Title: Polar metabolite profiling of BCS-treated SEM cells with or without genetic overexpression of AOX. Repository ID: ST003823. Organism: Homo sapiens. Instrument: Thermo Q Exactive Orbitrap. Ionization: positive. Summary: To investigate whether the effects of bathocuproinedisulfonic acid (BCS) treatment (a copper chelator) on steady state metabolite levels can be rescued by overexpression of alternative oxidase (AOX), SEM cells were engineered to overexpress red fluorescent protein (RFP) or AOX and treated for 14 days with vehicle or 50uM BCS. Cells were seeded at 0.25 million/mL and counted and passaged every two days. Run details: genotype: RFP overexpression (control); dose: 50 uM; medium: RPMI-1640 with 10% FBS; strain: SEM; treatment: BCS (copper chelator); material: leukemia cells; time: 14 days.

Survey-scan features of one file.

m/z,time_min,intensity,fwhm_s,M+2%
301.076,8.38,8.5e4,14,-
339.045,8.38,8.1e4,10,-
414.042,8.38,7.9e4,6,-
266.086,8.38,7.8e4,26,-
353.053,8.38,7.7e4,9,-
328.010,8.38,7.1e4,32,-
321.091,8.38,6.9e4,16,-
277.200,8.38,5.6e4,21,-
188.091,8.38,5.3e4,15,-
319.075,8.40,3.4e5,9,-
246.000,8.40,3.2e5,24,-
148.097,8.40,2.6e5,14,-
196.073,8.40,2.3e5,14,-
134.081,8.40,2.1e5,15,-
277.102,8.40,2.0e5,20,-
162.076,8.40,1.6e5,26,-
259.092,8.40,1.5e5,16,-
410.071,8.40,1.3e5,11,-
146.081,8.40,1.2e5,18,-
114.055,8.40,1.2e5,15,-
166.090,8.40,1.1e5,23,-
236.149,8.40,1.1e5,15,-
291.068,8.40,9.7e4,11,-
236.112,8.40,9.6e4,12,-
301.051,8.40,8.5e4,15,-
405.060,8.40,8.0e4,9,-
263.086,8.40,7.7e4,8,-
285.057,8.40,6.9e4,17,-
181.122,8.40,5.5e4,36,-
391.126,8.40,5.2e4,11,-
192.086,8.43,2.7e5,11,-
322.105,8.43,2.2e5,14,-
302.097,8.43,1.5e5,14,-
185.128,8.43,1.0e5,83,-
472.237,8.43,7.9e4,14,-
332.074,8.43,7.5e4,11,-
284.196,8.43,6.0e4,27,-
666.128,8.48,1.1e5,11,-
314.083,8.50,4.0e5,11,-
247.139,8.50,3.4e5,14,-
